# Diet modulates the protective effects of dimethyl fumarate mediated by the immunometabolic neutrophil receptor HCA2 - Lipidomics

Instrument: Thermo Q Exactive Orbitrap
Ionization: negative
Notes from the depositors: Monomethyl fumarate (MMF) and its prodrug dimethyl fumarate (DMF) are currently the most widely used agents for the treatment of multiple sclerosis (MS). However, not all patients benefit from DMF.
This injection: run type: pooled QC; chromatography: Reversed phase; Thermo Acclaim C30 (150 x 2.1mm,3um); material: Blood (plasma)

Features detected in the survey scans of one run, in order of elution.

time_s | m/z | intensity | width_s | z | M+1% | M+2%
859 | 1314.5158 | 3.4e4 | 14 | 1 | 67 | -
860 | 826.6825 | 5.1e5 | 14 | 1 | 52 | 17
860 | 1225.8208 | 9.5e4 | 12 | 1 | 86 | 32
860 | 864.6601 | 8.9e4 | 17 | 1 | 50 | -
860 | 1179.8155 | 7.0e4 | 12 | 1 | 63 | 29
860 | 1293.8075 | 3.4e4 | 8 | - | - | -
862 | 889.6790 | 9.3e4 | 12 | 1 | 49 | -
862 | 716.5277 | 5.1e4 | 15 | - | - | -
864 | 602.9161 | 1.9e5 | 16 | 1 | 12 | -
864 | 738.8920 | 1.1e5 | 16 | - | - | -
864 | 841.6172 | 6.0e4 | 17 | - | - | -
864 | 928.8401 | 4.6e4 | 23 | - | - | -
864 | 459.3287 | 4.5e4 | 28 | - | - | -
864 | 1256.5052 | 4.2e4 | 10 | - | - | -
864 | 698.8764 | 4.0e4 | 16 | - | - | -
864 | 648.8572 | 4.0e4 | 19 | - | - | -
864 | 684.9194 | 3.5e4 | 16 | - | - | -
864 | 1324.4916 | 3.5e4 | 13 | - | - | -
865 | 655.3385 | 5.1e5 | 12 | 1 | 39 | 60
865 | 588.9003 | 4.5e5 | 16 | 1 | 11 | -
865 | 520.9125 | 3.8e5 | 21 | 1 | 10 | -
865 | 866.6323 | 3.5e5 | 16 | 1 | 50 | -
865 | 656.8885 | 3.0e5 | 16 | 1 | 11 | -
865 | 724.8763 | 2.3e5 | 19 | 1 | 13 | -
865 | 848.5832 | 2.3e5 | 12 | 1 | 57 | 13
865 | 293.1768 | 1.6e5 | 15 | 1 | 20 | -
865 | 792.8642 | 1.6e5 | 17 | - | - | -
865 | 534.9279 | 1.5e5 | 16 | - | - | -
865 | 452.9247 | 1.4e5 | 19 | - | - | -
865 | 670.9043 | 1.4e5 | 16 | - | - | -
865 | 916.5719 | 1.4e5 | 12 | 1 | 52 | -
865 | 578.8718 | 1.2e5 | 36 | - | - | -
865 | 689.4120 | 1.1e5 | 10 | 1 | 57 | -
865 | 984.5599 | 1.1e5 | 12 | 1 | 47 | -
865 | 316.9487 | 9.2e4 | 19 | - | - | -
865 | 646.8600 | 9.1e4 | 42 | - | - | -
865 | 311.2028 | 9.0e4 | 15 | - | - | -
865 | 806.8801 | 8.4e4 | 19 | - | - | -
865 | 315.0423 | 8.4e4 | 57 | - | - | -
865 | 565.4414 | 8.3e4 | 12 | 1 | 40 | -
865 | 860.8522 | 8.3e4 | 21 | - | - | -
865 | 1052.5472 | 8.1e4 | 12 | 1 | 59 | -
865 | 714.8476 | 8.1e4 | 26 | - | - | -
865 | 510.8837 | 7.6e4 | 45 | - | - | -
865 | 742.5793 | 7.1e4 | 12 | 1 | 43 | -
865 | 702.5478 | 7.0e4 | 15 | 1 | 52 | -
865 | 782.8350 | 6.9e4 | 17 | - | - | -
865 | 1120.5341 | 6.9e4 | 12 | - | - | -
865 | 378.1548 | 6.5e4 | 19 | 1 | 36 | -
865 | 466.9400 | 6.1e4 | 15 | - | - | -
865 | 934.6210 | 5.7e4 | 16 | 1 | 47 | -
865 | 1188.5195 | 5.3e4 | 10 | - | - | -
865 | 874.8676 | 5.2e4 | 23 | - | - | -
865 | 582.8831 | 5.0e4 | 14 | - | - | -
865 | 384.9368 | 5.0e4 | 30 | - | - | -
865 | 660.8748 | 4.8e4 | 17 | - | - | -
865 | 892.4588 | 4.5e4 | 75 | - | - | -
865 | 918.8120 | 4.1e4 | 15 | - | - | -
865 | 650.8715 | 4.0e4 | 20 | - | - | -
865 | 728.8635 | 3.9e4 | 21 | - | - | -
865 | 796.8508 | 3.8e4 | 17 | - | - | -
865 | 596.8992 | 3.7e4 | 24 | - | - | -
865 | 630.8890 | 3.7e4 | 38 | - | - | -
865 | 592.8874 | 3.6e4 | 38 | - | - | -
865 | 996.8278 | 3.6e4 | 20 | - | - | -
865 | 864.8388 | 3.6e4 | 16 | - | - | -
865 | 605.8914 | 3.4e4 | 46 | - | - | -
865 | 514.8958 | 3.4e4 | 67 | - | - | -
865 | 565.1286 | 3.4e4 | 71 | - | - | -
868 | 792.6165 | 2.5e5 | 22 | 1 | 47 | 13
868 | 679.3822 | 1.3e5 | 12 | 1 | 45 | 33
868 | 720.3944 | 1.1e5 | 8 | - | - | -
868 | 710.3649 | 9.6e4 | 10 | 1 | 54 | -
868 | 734.4467 | 8.4e4 | 10 | - | - | -
868 | 663.3720 | 8.0e4 | 8 | 1 | 36 | -
868 | 394.8921 | 7.4e4 | 15 | - | - | -
868 | 692.3852 | 7.3e4 | 10 | - | - | -
868 | 680.6228 | 6.2e4 | 13 | 1 | 43 | -
868 | 659.3330 | 5.5e4 | 8 | - | - | -
868 | 666.8436 | 5.1e4 | 28 | - | - | -
868 | 673.4009 | 5.0e4 | 8 | - | - | -
868 | 734.8314 | 4.8e4 | 17 | - | - | -
868 | 850.8235 | 4.6e4 | 19 | - | - | -
868 | 598.8563 | 4.6e4 | 55 | - | - | -
868 | 724.4172 | 4.5e4 | 10 | - | - | -
868 | 732.5955 | 3.9e4 | 18 | - | - | -
868 | 680.8595 | 3.7e4 | 21 | - | - | -
868 | 896.6395 | 3.6e4 | 10 | 1 | 55 | -
868 | 960.4468 | 3.6e4 | 71 | 1 | 67 | -
868 | 409.3128 | 3.5e4 | 16 | - | - | -
868 | 726.6293 | 3.5e4 | 10 | - | - | -
870 | 814.6453 | 3.3e5 | 14 | 1 | 52 | -
870 | 754.5788 | 2.5e5 | 14 | 1 | 44 | -
870 | 836.6432 | 2.3e5 | 12 | 1 | 52 | 38
870 | 768.6396 | 2.1e5 | 14 | 1 | 45 | 15
870 | 1387.5643 | 4.5e4 | 21 | 1 | 82 | -
870 | 822.5666 | 4.1e4 | 12 | 1 | 52 | -
870 | 883.6327 | 3.6e4 | 18 | - | - | -
870 | 408.9080 | 3.4e4 | 21 | - | - | -
872 | 800.6662 | 5.8e5 | 12 | 1 | 47 | 15
872 | 766.5433 | 5.2e5 | 12 | 1 | 47 | 13
872 | 984.7117 | 4.6e5 | 12 | 1 | 61 | 23
872 | 911.6534 | 4.2e5 | 18 | 1 | 56 | 15
872 | 1484.9158 | 2.9e5 | 15 | - | - | -
872 | 783.6416 | 2.4e5 | 18 | 1 | 54 | 15
872 | 979.6401 | 2.2e5 | 16 | 1 | 54 | 18
872 | 914.6605 | 1.8e5 | 12 | 1 | 44 | -
872 | 1047.6280 | 1.7e5 | 16 | 1 | 56 | 20
872 | 796.5521 | 1.5e5 | 12 | 1 | 48 | -
872 | 1052.6990 | 1.4e5 | 12 | 1 | 59 | 24
872 | 1115.6152 | 1.3e5 | 18 | 1 | 63 | 23
872 | 1550.8981 | 1.1e5 | 15 | 1 | 100 | -
872 | 1183.6029 | 1.1e5 | 18 | 1 | 56 | 17
872 | 1470.9095 | 1.1e5 | 12 | 1 | 69 | -
872 | 1251.5886 | 8.1e4 | 16 | 1 | 73 | -
872 | 864.5402 | 7.7e4 | 14 | - | - | -
872 | 1319.5760 | 7.3e4 | 16 | 1 | 57 | -
872 | 1508.9266 | 6.4e4 | 12 | 1 | 86 | 41
872 | 1188.6734 | 6.2e4 | 10 | 1 | 83 | -
872 | 1006.6954 | 6.0e4 | 10 | 1 | 63 | -
872 | 1120.6855 | 5.6e4 | 12 | - | - | -
872 | 656.5143 | 5.5e4 | 10 | - | - | -
872 | 982.6483 | 4.4e4 | 12 | - | - | -
872 | 1455.5529 | 4.3e4 | 15 | - | - | -
872 | 1324.6472 | 3.7e4 | 10 | - | - | -
872 | 1074.6824 | 3.6e4 | 10 | - | - | -
872 | 1241.5564 | 3.6e4 | 18 | - | - | -
872 | 1256.6591 | 3.6e4 | 12 | 1 | 96 | -
872 | 1173.5763 | 3.4e4 | 10 | - | - | -
875 | 814.6006 | 4.7e5 | 16 | 1 | 50 | -
875 | 1076.5469 | 1.4e5 | 14 | 1 | 52 | -
875 | 862.6014 | 1.4e5 | 12 | 1 | 57 | -
875 | 1016.7308 | 1.3e5 | 14 | 1 | 58 | -
875 | 1144.5340 | 1.0e5 | 12 | 1 | 56 | -
875 | 932.5269 | 7.3e4 | 12 | - | - | -
875 | 1212.5209 | 7.0e4 | 9 | 1 | 70 | -
875 | 970.7257 | 6.4e4 | 9 | 1 | 47 | -
875 | 1000.5166 | 5.0e4 | 14 | 1 | 52 | -
875 | 1280.5062 | 4.8e4 | 9 | 1 | 64 | -
875 | 1348.4904 | 4.7e4 | 12 | - | - | -
875 | 1068.5043 | 3.4e4 | 14 | - | - | -
878 | 872.5832 | 3.7e5 | 14 | 1 | 53 | 17
878 | 940.5718 | 2.1e5 | 14 | 1 | 53 | 17
878 | 1008.5594 | 1.8e5 | 14 | 1 | 53 | -
878 | 882.5881 | 9.8e4 | 14 | 1 | 58 | -
878 | 682.5301 | 5.7e4 | 9 | - | - | -
878 | 950.5764 | 5.4e4 | 12 | 1 | 53 | -
878 | 1084.7182 | 5.1e4 | 9 | - | - | -
878 | 1018.5645 | 4.5e4 | 9 | 1 | 53 | -
878 | 954.6084 | 3.9e4 | 12 | - | - | -
878 | 862.5543 | 3.5e4 | 9 | - | - | -
880 | 800.4344 | 7.2e4 | 7 | - | - | -
882 | 818.6306 | 4.4e5 | 26 | 1 | 46 | -
882 | 894.6631 | 3.2e5 | 21 | 1 | 62 | -
882 | 962.6504 | 6.1e4 | 16 | 1 | 44 | -
884 | 1265.6000 | 6.0e5 | 25 | 1 | 69 | 24
884 | 1333.5877 | 4.0e5 | 25 | 1 | 64 | -
884 | 1401.5754 | 2.8e5 | 25 | 1 | 59 | -
884 | 914.5537 | 2.8e5 | 8 | 1 | 46 | -
884 | 982.5393 | 2.0e5 | 10 | - | - | -
884 | 1469.5643 | 1.9e5 | 8 | - | - | -
884 | 1255.5697 | 1.7e5 | 30 | - | - | -
884 | 1323.5581 | 9.6e4 | 20 | - | - | -
884 | 668.5194 | 6.0e4 | 130 | - | - | -
886 | 666.5127 | 6.1e5 | 150 | - | - | -
886 | 1051.6100 | 3.4e5 | 21 | 1 | 53 | 42
886 | 1075.6553 | 3.0e5 | 21 | 1 | 62 | -
886 | 1119.5959 | 2.2e5 | 24 | 1 | 56 | -
886 | 1143.6409 | 2.2e5 | 21 | 1 | 72 | -
886 | 1207.5696 | 2.1e5 | 21 | 1 | 67 | -
886 | 2147.2648 | 2.0e5 | 16 | - | - | -
886 | 936.6317 | 2.0e5 | 19 | 1 | 58 | -
886 | 1078.6255 | 2.0e5 | 19 | 1 | 48 | -
886 | 1187.5837 | 1.8e5 | 24 | - | - | -
886 | 1211.6305 | 1.8e5 | 21 | 1 | 66 | -
886 | 704.5620 | 1.5e5 | 9 | - | - | -
886 | 1146.6131 | 1.5e5 | 24 | - | - | -
886 | 1275.5534 | 1.4e5 | 21 | 1 | 48 | -
886 | 1347.6025 | 1.2e5 | 26 | 1 | 48 | -
886 | 2068.2383 | 1.2e5 | 14 | - | - | -
886 | 842.6296 | 1.1e5 | 20 | - | - | -
888 | 1942.2997 | 6.0e5 | 16 | 1 | 118 | 65
888 | 939.6794 | 5.4e5 | 16 | 1 | 74 | 22
888 | 874.6667 | 4.8e5 | 19 | 1 | 52 | -
888 | 2010.2841 | 3.8e5 | 16 | 1 | 126 | 69
888 | 2687.9769 | 3.8e5 | 14 | 1 | 85 | 44
888 | 1071.5925 | 3.5e5 | 16 | 1 | 75 | 30
888 | 942.6537 | 2.6e5 | 19 | 1 | 42 | -
888 | 824.6639 | 2.6e5 | 14 | 1 | 48 | -
888 | 1010.6397 | 2.4e5 | 21 | 1 | 51 | -
888 | 1017.6215 | 2.4e5 | 16 | 1 | 54 | -
888 | 2483.0167 | 2.2e5 | 11 | 1 | 133 | -
888 | 2618.9782 | 2.1e5 | 11 | 1 | 192 | -
888 | 2078.2707 | 2.1e5 | 19 | 1 | 152 | 66
888 | 987.6343 | 1.8e5 | 16 | - | - | -
888 | 1055.6224 | 1.7e5 | 19 | - | - | -
888 | 808.6205 | 1.6e5 | 16 | - | - | -
888 | 1070.5903 | 1.5e5 | 19 | - | - | -
888 | 1932.2706 | 1.4e5 | 14 | 1 | 99 | 96
888 | 802.5635 | 1.4e5 | 106 | 1 | 57 | -
